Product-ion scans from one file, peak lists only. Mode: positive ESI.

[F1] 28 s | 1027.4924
433.6001	59
573.3520	100
590.3727	80
722.4562	88
853.3406	68
986.6047	87
987.5983	76

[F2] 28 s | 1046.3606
441.2699	97
451.3885	68
607.1837	73
898.5620	90
946.7671	93
946.9550	100
1005.4030	78

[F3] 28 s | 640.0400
415.2538	48
459.2825	100
503.3084	42
520.3322	33
547.3390	40
548.3462	34
608.3950	48
618.6851	31

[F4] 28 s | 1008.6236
415.2567	74
441.2746	100
485.2999	99
527.7778	48
529.3269	92
573.3540	77
661.4091	64
706.1193	56
740.4614	65
766.4849	80
767.4753	66
810.5148	93
881.5399	59

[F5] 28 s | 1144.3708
403.2051	55
406.2498	55
414.2732	74
441.2692	61
467.2870	59
485.3011	69
529.3287	60
547.3514	100
705.4338	88
721.4307	58
749.4504	77
810.5020	73
898.5672	73
911.0667	71
987.6221	96

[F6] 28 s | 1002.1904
415.2559	80
441.2702	100
485.2946	91
529.3194	79
547.3419	54
590.3763	66
617.3829	66
680.2723	57
960.5868	72

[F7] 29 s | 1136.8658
441.2709	88
459.2842	54
485.2939	84
502.3257	55
573.3547	100
590.3791	76
608.6639	59
632.2075	61
635.3919	77
678.4302	79
722.4484	73
801.9607	74
916.5748	76
986.6207	85
1001.6554	66
1004.6396	66
1048.6490	66
1119.3706	77

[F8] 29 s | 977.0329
415.2551	47
441.2708	100
458.2992	62
459.2820	98
502.3217	65
591.3655	48
617.3871	49
661.4018	52
767.4632	59
817.8256	44
895.7051	53
898.5532	88
899.5649	61
943.5659	55
950.5862	51
960.6021	52
970.3131	46

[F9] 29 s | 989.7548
415.2544	29
441.2722	100
458.3000	26
459.2826	33
485.2997	27
503.3081	24
546.3453	23
573.3544	23
679.4091	29
705.4291	21
722.4575	69
749.4612	25
766.4780	26
767.4719	21
811.4963	29
828.5117	33
855.5205	23
872.5446	26
898.5547	27
916.5716	30
943.0736	22
986.6139	36

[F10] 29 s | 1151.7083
441.2689	60
500.6824	44
591.3643	48
765.9954	52
766.4807	67
862.5375	68
943.5902	100
1014.3159	56
1030.6492	83

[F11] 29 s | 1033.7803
414.2717	45
441.2708	100
458.2968	45
529.3204	40
573.3535	44
590.3769	35
617.3795	29
661.4086	43
679.4127	34
722.4565	32
767.4768	45
784.4933	43
810.5098	30
811.5059	36
854.5357	39
855.5276	47
872.5518	36
898.5630	36
916.5618	34
942.5867	36
943.5787	45
1030.6406	89

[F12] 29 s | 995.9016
406.2769	51
414.2710	100
415.2524	80
439.2587	58
441.2719	86
441.5540	54
502.3219	61
546.3516	59
547.3420	78
590.3712	65
972.8054	65

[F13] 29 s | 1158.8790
414.2700	51
439.2528	47
441.2693	100
485.2953	51
529.3238	58
810.5140	74
942.5835	74
986.6068	88
1066.4282	46
1113.9396	57

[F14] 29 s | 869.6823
414.2685	66
415.2550	84
459.2812	88
485.2973	73
529.3169	61
547.3389	100
604.3560	53
674.6766	52
699.4359	72
722.4465	67
748.4518	54
782.4871	50
784.4963	51
854.5312	54

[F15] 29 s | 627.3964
415.2561	77
441.2704	65
442.2712	18
459.2808	100
485.2977	24
502.3204	16
503.3096	86
520.3318	21
547.3356	78
555.6724	15
577.8681	17
590.3737	20
591.3652	87
608.3885	19

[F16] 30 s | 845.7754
415.2556	97
423.2776	60
439.2572	56
441.2697	100
459.2825	66
529.3231	61
547.3345	59
562.3496	49
722.4594	55
767.4752	65
811.4956	53

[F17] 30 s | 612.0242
415.2552	85
416.2618	23
418.0349	21
432.2829	27
441.2704	34
459.2795	47
502.3216	22
503.3075	100
520.3282	30
547.3352	90
591.3610	52
608.3826	28

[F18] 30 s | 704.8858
414.2692	32
415.2546	51
441.2736	37
459.2818	100
498.8355	26
503.3093	54
547.3381	35
573.3716	30
591.3604	34

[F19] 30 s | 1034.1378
414.2693	33
415.2585	34
441.2709	100
459.2833	73
485.2984	38
503.3128	31
529.3243	64
590.3762	40
591.3638	29
619.3857	27
661.4081	29
678.4280	33
722.4540	29
766.4771	32
855.5192	26
898.5582	34
899.5511	27
917.5571	26
942.5884	37
987.6182	36
1004.6130	26
1031.6394	32

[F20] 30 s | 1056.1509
414.2705	75
415.2579	85
441.2704	100
502.3243	89
529.3244	82
573.3456	87
591.3649	83
635.3913	66
661.4039	72
678.4323	62
722.4645	63
723.4487	62
724.4615	67
767.4600	75
768.4790	71
784.4841	63
855.5226	69
944.6064	69
986.6103	75
987.6025	80
1004.6254	78
1030.6528	76

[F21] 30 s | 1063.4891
408.8679	51
414.2710	90
415.2564	100
441.2727	87
458.3018	59
459.2835	73
483.9264	53
485.2978	70
573.3535	76
590.3795	60
608.3827	57
614.4402	49
635.3926	88
661.4072	72
678.4384	56
722.4539	54
810.5118	95
863.5253	63
872.5424	70
898.5488	80
899.5624	97
1031.6412	69

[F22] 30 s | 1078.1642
414.2720	30
441.2738	100
458.2943	30
459.2796	31
485.2986	56
502.3250	34
529.3191	34
547.3254	37
590.3815	32
634.4001	32
635.3913	30
696.4458	30
722.4573	29
723.4442	39
766.4786	40
767.4888	28
854.5457	33
855.5333	34
943.5757	46
1005.6388	30
1030.6329	32
1031.6284	37

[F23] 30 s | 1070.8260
415.2615	41
424.6365	29
439.2550	29
441.2711	54
459.2846	49
529.3204	40
544.3334	30
571.3341	33
573.3464	35
591.3602	46
722.4458	30
766.4758	42
942.6008	36
943.5823	100
960.6069	34
987.6038	39
1031.6388	40
1070.8296	48

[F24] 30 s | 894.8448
413.3712	20
415.2554	100
441.2721	88
458.2947	49
459.2820	42
485.2979	25
503.3100	88
529.3220	23
573.3407	25
591.3676	28
634.4056	27
657.9785	24
678.4349	35
679.4213	34
696.4360	37
722.4631	44
723.4432	34
752.4736	37
855.5286	37

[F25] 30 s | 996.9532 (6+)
404.3564	44
414.2717	70
415.2563	51
441.2710	100
502.3134	51
503.3133	84
529.3218	81
590.3790	58
591.3643	71
679.4185	70
696.4398	55
898.5546	59
987.6068	68
1031.6366	54
1032.6479	71
1049.6477	87
1119.6936	61
1120.2751	53
1163.7107	87
1180.7281	67
1268.7759	88
3668.3679	67

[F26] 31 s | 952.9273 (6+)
397.2432	100
441.2751	37
643.9284	30
866.5471	32
1093.0800	34
1312.7937	51
1974.1711	42
2191.5859	36
4176.7671	53

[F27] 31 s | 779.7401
459.2817	100
486.2969	61
547.3368	96
603.6719	71
679.4149	84
723.4492	74

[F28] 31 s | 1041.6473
424.8020	55
441.2686	81
459.2824	100
485.2976	67
512.3372	52
520.3396	68
547.3360	86
590.3747	78
591.3654	77
617.3737	72
618.3920	66
679.4109	77
943.5938	68
960.5881	77
1030.6332	71

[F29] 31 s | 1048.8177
415.2503	49
441.0460	49
441.2718	100
459.2812	87
503.3113	62
529.3229	86
547.3479	53
548.1494	49
590.3839	63
630.1409	68
661.4009	62
767.4888	55
916.5661	73
986.6218	97
987.6113	78

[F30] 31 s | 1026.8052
414.2732	66
415.2569	64
441.2692	90
485.2953	86
502.3188	94
503.3087	62
529.3273	68
589.8079	69
591.3573	67
602.7794	53
617.3752	100
669.2338	56
722.4672	63
724.4484	96
810.5136	95
855.5239	70
899.5518	83
920.3090	67
921.8686	71
986.6069	93

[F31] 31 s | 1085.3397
414.2726	73
415.2540	83
441.2726	88
502.3247	70
537.5067	81
590.3711	74
707.0774	87
871.0552	84
1030.6394	100

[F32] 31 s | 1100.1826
441.2721	76
502.3210	51
529.3261	63
546.3437	65
591.3687	48
750.4495	58
855.5229	60
899.5746	60
986.6201	100
991.8139	51
1030.6217	57

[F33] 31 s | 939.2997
415.2551	78
441.2721	94
459.2841	92
485.2964	96
486.2974	56
523.4777	53
542.1483	60
547.3364	100
722.4642	74
767.4617	70
811.5031	80
855.5336	74
916.5760	94

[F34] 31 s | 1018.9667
414.2709	52
441.2720	100
485.2980	68
490.7228	47
503.3080	55
617.3738	75
626.8865	54
751.6118	50
788.3382	56
854.5316	67
899.5469	77

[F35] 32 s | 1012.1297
414.2764	61
441.2750	100
590.3758	71
665.5048	62
960.6031	82

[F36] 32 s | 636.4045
408.5909	23
415.2552	86
441.2728	35
455.7667	22
459.2811	100
490.4964	22
503.3081	92
529.3281	31
547.3431	37
591.3622	48
597.9827	25

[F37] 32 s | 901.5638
415.2583	100
441.2724	70
458.2985	77
459.2812	66
503.3055	69
547.3389	62
572.6104	54
573.3513	72
622.8627	53
679.4119	68
890.5519	60

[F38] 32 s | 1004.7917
987.6133	98
990.2513	100

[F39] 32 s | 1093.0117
414.2751	76
415.2607	62
441.2713	100
700.4161	76
899.5217	79

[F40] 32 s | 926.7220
703.5643	84
855.5445	82
917.5870	100

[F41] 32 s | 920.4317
415.2564	94
471.6871	94
501.9877	100

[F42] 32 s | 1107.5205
595.5630	82
722.6409	100
832.4993	93

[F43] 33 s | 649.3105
547.6870	100

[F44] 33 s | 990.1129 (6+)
459.2845	51
540.5103	60
660.5181	67
1073.6729	77
1163.7118	100
1709.0823	76
1868.6235	73
2043.9257	72
3848.3625	95

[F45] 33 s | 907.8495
456.8490	60
646.3187	90
787.3320	85
790.9267	100
837.7180	76

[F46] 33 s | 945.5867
426.9932	89
459.2830	92
474.4562	87
481.6509	85
595.3743	88
894.8982	100

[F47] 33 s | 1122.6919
447.7098	78
609.3000	84
985.6893	100

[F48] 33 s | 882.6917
512.2160	100
546.8566	97
588.4303	100
645.2847	88
822.6116	97

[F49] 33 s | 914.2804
431.7889	93
674.5453	100
713.1441	96

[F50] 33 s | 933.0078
484.7762	100
559.3597	100

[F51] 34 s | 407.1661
66.9228	100
121.1051	96
130.1482	96
270.8113	95

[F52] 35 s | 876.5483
428.7917	100

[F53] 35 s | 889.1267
491.4305	90
574.4729	100

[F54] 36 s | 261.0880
80.9480	2
82.9451	10
104.1071	5
104.9924	4
105.1106	4
135.0029	4
140.9037	3
150.0140	5
168.9833	1
199.9781	3
202.0091	1
220.0188	6
261.0882	100

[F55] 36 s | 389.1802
82.9449	9
89.0305	7
176.0403	14
177.0248	11
184.0950	12
186.8166	10
191.0413	10
204.9280	8
208.1851	8
214.0061	70
239.1315	8
242.0017	54
257.7693	8
258.1100	10
271.9647	100
272.9684	16
273.9627	46
328.7014	8

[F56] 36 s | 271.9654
135.9775	3
214.0065	100
271.9651	19

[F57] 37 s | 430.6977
90.9768	37
158.9643	63
226.9517	100

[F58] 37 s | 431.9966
89.0598	2
90.9768	17
91.9803	3
158.9642	18
159.9678	13
160.0338	4
168.9642	2
226.9518	25
227.9551	27
228.0389	16
258.1104	3
296.0268	15
374.0373	100

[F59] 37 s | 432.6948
90.9767	24
104.1071	30
112.8958	11
158.9643	30
160.0348	4
160.9689	10
168.9641	6
176.0411	11
198.9746	6
221.0180	21
226.9512	32
227.9547	13
228.0386	21
228.9558	20
236.9530	3
260.8435	4
280.0920	100
296.0252	21
318.8044	3
328.8512	6
374.0365	84
375.0391	31

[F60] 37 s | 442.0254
374.0372	100
396.0183	3

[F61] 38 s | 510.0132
112.8959	3
374.0379	100
390.0113	6
396.0194	11

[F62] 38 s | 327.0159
122.9247	19
180.9043	5
191.0406	100
207.0581	2

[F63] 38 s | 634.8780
89.0597	15
164.2050	14
226.9515	100
290.1729	16
434.9073	17
516.2505	16
546.3586	16

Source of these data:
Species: Homo sapiens
MS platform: Thermo Q Exactive Orbitrap
Run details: extract: butanol-methanol (1:1); strain: LNCaP AI; method: positive polarity, reversed-phase C18; material: LNCaP AI cells; chromatography: Reversed phase; Acquity CSH C18 (100 x 2.1mm, 1.7um)
Dataset: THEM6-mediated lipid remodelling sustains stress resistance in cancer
